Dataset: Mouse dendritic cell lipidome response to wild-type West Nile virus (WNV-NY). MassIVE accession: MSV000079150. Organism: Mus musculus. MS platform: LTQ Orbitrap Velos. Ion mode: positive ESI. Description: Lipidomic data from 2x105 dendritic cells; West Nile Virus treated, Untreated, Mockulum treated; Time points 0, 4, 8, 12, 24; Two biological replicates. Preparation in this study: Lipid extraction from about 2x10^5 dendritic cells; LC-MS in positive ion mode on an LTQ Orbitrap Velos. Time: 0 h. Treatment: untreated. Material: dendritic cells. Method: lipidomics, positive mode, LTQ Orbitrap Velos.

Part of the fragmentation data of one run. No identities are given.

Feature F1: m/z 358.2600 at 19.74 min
peak_mz | RA
:-: | :-:
309.1830 | 100
320.3110 | 17
341.2275 | 12
191.1573 | 10
340.1889 | 9
270.0400 | 9
313.1583 | 8
298.2519 | 4
288.0141 | 2
218.2277 | 2

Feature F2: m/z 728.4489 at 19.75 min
peak_mz | RA
:-: | :-:
710.4249 | 100
711.4595 | 70
670.5295 | 46
652.6633 | 24
693.4962 | 22
672.4749 | 13
669.5568 | 11
298.3483 | 11
683.4478 | 10
294.2289 | 10

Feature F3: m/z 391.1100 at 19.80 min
peak_mz | RA
:-: | :-:
373.2865 | 100
279.2076 | 99
335.1604 | 63
149.0314 | 58
113.0997 | 36
374.3220 | 21
261.0755 | 17
372.2845 | 15
166.9949 | 14
355.3349 | 13

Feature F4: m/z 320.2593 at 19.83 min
peak_mz | RA
:-: | :-:
264.0598 | 100
263.0576 | 37
303.3300 | 3
302.2116 | 2
224.1340 | 2

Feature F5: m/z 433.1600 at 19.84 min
peak_mz | RA
:-: | :-:
244.9996 | 100
377.0943 | 79
147.1183 | 67
321.0317 | 41
243.0206 | 39
223.0538 | 22
244.0241 | 18
279.1180 | 17
376.1183 | 16
215.1453 | 13

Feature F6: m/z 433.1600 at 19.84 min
peak_mz | RA
:-: | :-:
377.1083 | 100
337.0925 | 27
321.0149 | 26
279.1205 | 19
376.1474 | 15
335.2589 | 11
222.9993 | 11
215.1321 | 10
244.9591 | 9
273.2466 | 8

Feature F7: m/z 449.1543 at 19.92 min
peak_mz | RA
:-: | :-:
393.0904 | 100
337.0270 | 50
197.0594 | 46
243.0209 | 33
179.0487 | 20
449.1524 | 16
260.9950 | 14
147.1187 | 2

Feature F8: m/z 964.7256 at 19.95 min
peak_mz | RA
:-: | :-:
117.0922 | 100
175.1349 | 37
115.0765 | 23
457.2140 | 9
863.7573 | 7
369.9724 | 7
94.9061 | 6
202.2117 | 6
514.2028 | 6
471.3934 | 6

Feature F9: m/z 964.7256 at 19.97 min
peak_mz | RA
:-: | :-:
947.6946 | 100
233.1339 | 14
291.1683 | 13
407.1859 | 12
349.2443 | 11
523.3599 | 10
465.3080 | 9
581.4622 | 8
946.4493 | 6
657.4626 | 4

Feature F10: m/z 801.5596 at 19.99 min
peak_mz | RA
:-: | :-:
219.0971 | 100
784.5496 | 35
783.6149 | 11
203.0986 | 9
728.4899 | 8
560.2965 | 5

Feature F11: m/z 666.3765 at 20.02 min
peak_mz | RA
:-: | :-:
621.3167 | 100
509.1904 | 39
565.2540 | 16
335.1806 | 11
279.1173 | 8
271.2087 | 7
453.1276 | 6
433.1587 | 5
223.0542 | 3
215.1455 | 3

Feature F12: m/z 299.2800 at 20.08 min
peak_mz | RA
:-: | :-:
281.2304 | 100
282.2266 | 26
264.2072 | 24
280.3310 | 9
246.2197 | 7
263.2326 | 3

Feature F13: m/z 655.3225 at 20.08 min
peak_mz | RA
:-: | :-:
599.2601 | 100
543.1972 | 79
655.3226 | 39
369.1868 | 39
313.1233 | 20
487.1336 | 8
283.1125 | 7
181.0279 | 6
231.0805 | 2
339.1761 | 2

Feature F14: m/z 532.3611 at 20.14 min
peak_mz | RA
:-: | :-:
375.1761 | 100
431.2391 | 98
487.3022 | 41
532.3607 | 8
319.1106 | 4

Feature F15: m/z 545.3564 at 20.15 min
peak_mz | RA
:-: | :-:
527.4662 | 100
536.8851 | 70
489.1830 | 40
314.1619 | 40
487.5270 | 28
169.0966 | 26
359.2821 | 17
184.0374 | 16
509.5960 | 16
504.9989 | 15

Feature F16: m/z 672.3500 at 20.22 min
peak_mz | RA
:-: | :-:
654.4516 | 100
655.4603 | 97
606.3686 | 57
637.2894 | 47
605.3651 | 41
627.4628 | 41
614.5681 | 17
644.4874 | 16
626.3718 | 15
663.8928 | 13

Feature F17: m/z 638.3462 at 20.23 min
peak_mz | RA
:-: | :-:
582.2520 | 100
526.1884 | 26
581.2486 | 13
393.0897 | 8
525.1847 | 8
394.0937 | 7
337.0288 | 4
338.0287 | 2
470.1253 | 2

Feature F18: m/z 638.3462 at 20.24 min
peak_mz | RA
:-: | :-:
582.2988 | 100
581.3724 | 19
621.3956 | 14
620.4081 | 5
583.2585 | 3
526.2452 | 3

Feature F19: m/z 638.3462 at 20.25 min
peak_mz | RA
:-: | :-:
582.2410 | 100
581.2823 | 18
621.3391 | 17
620.5342 | 6
526.1838 | 4
583.2404 | 3

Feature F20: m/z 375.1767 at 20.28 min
peak_mz | RA
:-: | :-:
319.1128 | 100
375.1761 | 67
263.0498 | 41

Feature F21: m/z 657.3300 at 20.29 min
peak_mz | RA
:-: | :-:
600.2625 | 100
601.2653 | 95
544.1997 | 83
545.2018 | 62
657.3284 | 47
370.1897 | 38
369.1863 | 25
543.1971 | 22
314.1265 | 18
313.1229 | 18

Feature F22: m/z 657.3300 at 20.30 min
peak_mz | RA
:-: | :-:
600.4168 | 100
601.3012 | 24
599.7036 | 23
544.3232 | 9
543.3182 | 3
545.3239 | 3

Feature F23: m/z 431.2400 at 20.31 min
peak_mz | RA
:-: | :-:
375.1758 | 100
319.1125 | 28
257.0598 | 7
98.9852 | 4
375.1164 | 4
271.2078 | 2
279.1178 | 2

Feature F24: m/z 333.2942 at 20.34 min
peak_mz | RA
:-: | :-:
333.2907 | 100
316.2362 | 25
315.2522 | 21
317.2790 | 10
277.0621 | 10
287.2599 | 4
255.0718 | 4
297.2086 | 3
270.3014 | 3
298.2979 | 3

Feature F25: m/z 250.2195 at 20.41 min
peak_mz | RA
:-: | :-:
233.2921 | 100
232.2581 | 92
194.1958 | 36
215.2205 | 28
205.2190 | 26
191.1887 | 20
180.2162 | 19
231.1875 | 19
222.1648 | 16
208.2333 | 15

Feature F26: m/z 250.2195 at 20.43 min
peak_mz | RA
:-: | :-:
233.2294 | 100
138.1215 | 42
194.1257 | 42
215.1879 | 28
177.1338 | 25
204.1815 | 21
218.1667 | 18
180.1104 | 17
109.0347 | 16
148.9963 | 14

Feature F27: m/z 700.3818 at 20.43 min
peak_mz | RA
:-: | :-:
599.2589 | 100
655.3217 | 94
543.1960 | 36
369.1862 | 16
214.2548 | 5
512.0857 | 3
454.3018 | 3
408.4747 | 3
461.3100 | 3
337.0331 | 2

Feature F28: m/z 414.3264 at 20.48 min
peak_mz | RA
:-: | :-:
344.9789 | 100
271.1577 | 55
116.0537 | 52
354.1960 | 49
396.2197 | 33
369.1307 | 32
297.0724 | 27
301.1526 | 23
268.1356 | 21
216.2631 | 21

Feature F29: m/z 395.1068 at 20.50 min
peak_mz | RA
:-: | :-:
165.0330 | 100
395.1061 | 100
339.0431 | 34
297.1285 | 16
175.0173 | 8
241.0651 | 8
231.0807 | 5
323.2619 | 3
315.1389 | 2

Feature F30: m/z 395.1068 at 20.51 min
peak_mz | RA
:-: | :-:
339.0547 | 100
377.3051 | 26
164.9956 | 21
323.3168 | 17
359.3141 | 4
297.1566 | 3

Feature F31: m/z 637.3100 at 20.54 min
peak_mz | RA
:-: | :-:
581.2496 | 100
637.3127 | 32
525.1859 | 20
393.0908 | 7

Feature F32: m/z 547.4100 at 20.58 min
peak_mz | RA
:-: | :-:
133.0872 | 100
292.2383 | 56
248.2114 | 35
165.0927 | 33
291.2350 | 30
121.0660 | 29
177.1138 | 24
134.0906 | 23
247.2082 | 20
166.0961 | 18

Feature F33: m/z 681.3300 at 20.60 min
peak_mz | RA
:-: | :-:
195.0008 | 100
663.4928 | 14
664.4714 | 13
625.3545 | 9
605.4969 | 8
635.2500 | 6
649.4377 | 4
623.5520 | 4
622.3423 | 4
638.7878 | 4

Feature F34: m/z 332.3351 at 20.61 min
peak_mz | RA
:-: | :-:
212.1826 | 100
119.0465 | 95
332.3393 | 67
214.2146 | 28
315.2420 | 21
316.2467 | 8
314.3520 | 6
212.7934 | 3
297.3065 | 3
91.0973 | 3

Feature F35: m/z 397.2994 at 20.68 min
peak_mz | RA
:-: | :-:
223.0543 | 100
121.0662 | 93
397.2936 | 77
165.0927 | 67
133.0873 | 43
271.1571 | 42
241.0650 | 40
247.2091 | 20
209.1199 | 16
291.2356 | 15

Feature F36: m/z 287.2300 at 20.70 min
peak_mz | RA
:-: | :-:
177.0693 | 100
224.9677 | 10
160.9781 | 8
125.0013 | 8
245.2690 | 5
98.9852 | 4
222.9713 | 4
162.9747 | 3
269.1928 | 3
97.0060 | 3

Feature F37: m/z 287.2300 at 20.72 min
peak_mz | RA
:-: | :-:
269.2256 | 100
245.1471 | 77
177.0570 | 76
227.1136 | 24
221.2780 | 15
185.1275 | 14
244.2641 | 14
255.1894 | 12
231.2219 | 11
187.0020 | 10

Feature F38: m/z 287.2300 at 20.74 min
peak_mz | RA
:-: | :-:
269.2139 | 100
245.1075 | 71
177.1494 | 59
226.9543 | 17
255.1646 | 15
231.1611 | 12
217.0947 | 11
259.2180 | 11
241.2223 | 11
221.1718 | 10

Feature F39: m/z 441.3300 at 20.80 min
peak_mz | RA
:-: | :-:
133.0873 | 100
165.0928 | 93
121.0661 | 89
315.1835 | 57
291.2352 | 54
247.2084 | 47
209.1194 | 34
233.1562 | 28
177.1139 | 16
147.0820 | 14

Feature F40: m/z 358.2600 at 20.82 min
peak_mz | RA
:-: | :-:
116.0541 | 100
229.9752 | 55
358.2640 | 17
239.9710 | 8
320.2591 | 7
283.0389 | 6
343.1105 | 2

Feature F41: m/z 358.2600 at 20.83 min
peak_mz | RA
:-: | :-:
309.1744 | 100
340.2406 | 47
341.3211 | 37
320.2092 | 23
313.1156 | 13
286.1531 | 11
191.1273 | 11
266.3174 | 10
342.3004 | 7
322.2092 | 6

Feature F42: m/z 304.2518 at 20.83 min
peak_mz | RA
:-: | :-:
212.2385 | 100
286.2762 | 97
91.0555 | 80
192.1407 | 54
258.2318 | 52
178.1423 | 39
286.2286 | 38
133.9262 | 29
188.0267 | 28
94.1089 | 26

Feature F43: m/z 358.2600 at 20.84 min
peak_mz | RA
:-: | :-:
309.2235 | 100
340.2447 | 66
341.2569 | 55
320.1974 | 30
313.1684 | 26
302.1170 | 15
286.2575 | 13
273.1777 | 11
342.2934 | 11
191.1163 | 9

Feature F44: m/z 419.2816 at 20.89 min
peak_mz | RA
:-: | :-:
419.2812 | 100
232.2297 | 1

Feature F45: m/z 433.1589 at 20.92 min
peak_mz | RA
:-: | :-:
433.1590 | 100
245.0003 | 17
377.0958 | 11
147.1185 | 10
321.0322 | 7
223.0545 | 3
279.1175 | 3
215.1455 | 2
189.1657 | 2
98.9854 | 1

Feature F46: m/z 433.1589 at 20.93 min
peak_mz | RA
:-: | :-:
377.1132 | 100
321.0138 | 40
279.0789 | 29
215.1137 | 10
245.0052 | 10
223.1098 | 9
335.1939 | 8
415.3175 | 6
377.7454 | 5
376.1568 | 4

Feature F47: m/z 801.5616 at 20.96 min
peak_mz | RA
:-: | :-:
219.1768 | 100
543.2578 | 28
544.2653 | 16
574.2661 | 14
418.3903 | 12
561.2755 | 11
372.8846 | 9
139.0009 | 8
591.1649 | 8
797.7474 | 8

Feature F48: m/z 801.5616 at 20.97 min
peak_mz | RA
:-: | :-:
219.1530 | 100
801.5526 | 49
784.5620 | 26
783.7883 | 10
728.5402 | 6
203.1769 | 6
525.3032 | 5
560.1491 | 5
782.6757 | 3
573.3447 | 3

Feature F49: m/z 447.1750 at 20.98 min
peak_mz | RA
:-: | :-:
447.1746 | 100
259.0162 | 76
147.1186 | 45
223.0545 | 15
177.0332 | 14
391.1116 | 14
165.0331 | 8
113.0012 | 7
215.1455 | 7
335.0485 | 6

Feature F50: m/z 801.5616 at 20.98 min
peak_mz | RA
:-: | :-:
219.1300 | 100
784.4854 | 33
783.4485 | 8
728.3890 | 8
525.3193 | 7
203.0572 | 7
573.3708 | 5
504.1450 | 3
559.8023 | 3
560.4824 | 2

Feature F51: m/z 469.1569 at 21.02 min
peak_mz | RA
:-: | :-:
451.3809 | 100
413.0954 | 58
375.2356 | 50
423.3867 | 17
450.5258 | 13
437.3603 | 13
433.3158 | 10
427.1761 | 9
241.2242 | 8
411.3065 | 8

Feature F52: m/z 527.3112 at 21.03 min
peak_mz | RA
:-: | :-:
527.3111 | 100
269.1503 | 23
398.2306 | 14
310.1772 | 4
152.0699 | 3
453.2367 | 3
324.1565 | 1
471.1353 | 1
140.0697 | 1
355.2239 | 1

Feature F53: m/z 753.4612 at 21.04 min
peak_mz | RA
:-: | :-:
753.4619 | 100
543.2609 | 43
561.2715 | 20
525.2496 | 10
697.3986 | 7
579.2823 | 2

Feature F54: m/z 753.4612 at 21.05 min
peak_mz | RA
:-: | :-:
525.2429 | 100
697.4189 | 14
543.2192 | 5
526.0193 | 5

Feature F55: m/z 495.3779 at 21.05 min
peak_mz | RA
:-: | :-:
285.1770 | 100
267.1664 | 41
303.1879 | 17

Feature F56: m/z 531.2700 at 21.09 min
peak_mz | RA
:-: | :-:
485.3635 | 100
486.3254 | 47
359.1859 | 19
513.4799 | 11
292.2262 | 8
240.0728 | 6
360.2669 | 6
252.0865 | 5
514.4822 | 4
291.2371 | 4

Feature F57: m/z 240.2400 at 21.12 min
peak_mz | RA
:-: | :-:
205.1971 | 100
223.2079 | 96
114.0926 | 24
135.1182 | 24
149.1340 | 21
128.1083 | 18
109.1024 | 17
97.1022 | 16
95.0866 | 15
142.1240 | 15

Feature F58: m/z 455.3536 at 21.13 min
peak_mz | RA
:-: | :-:
318.0920 | 100
157.0872 | 58
95.0866 | 44
437.3145 | 42
123.1185 | 39
97.1032 | 28
224.0571 | 26
197.9238 | 26
305.2869 | 26
409.7950 | 25

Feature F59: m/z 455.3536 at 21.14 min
peak_mz | RA
:-: | :-:
437.2958 | 100
409.3014 | 25
399.2194 | 18
213.0827 | 17
318.0646 | 15
438.3434 | 15
419.0473 | 15
411.3421 | 12
391.3926 | 12
427.2561 | 11

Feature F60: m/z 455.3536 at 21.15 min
peak_mz | RA
:-: | :-:
437.3334 | 100
399.2090 | 16
438.3751 | 16
419.3250 | 15
409.3807 | 15
427.3725 | 14
213.0917 | 13
411.4540 | 12
391.4312 | 12
423.3643 | 11
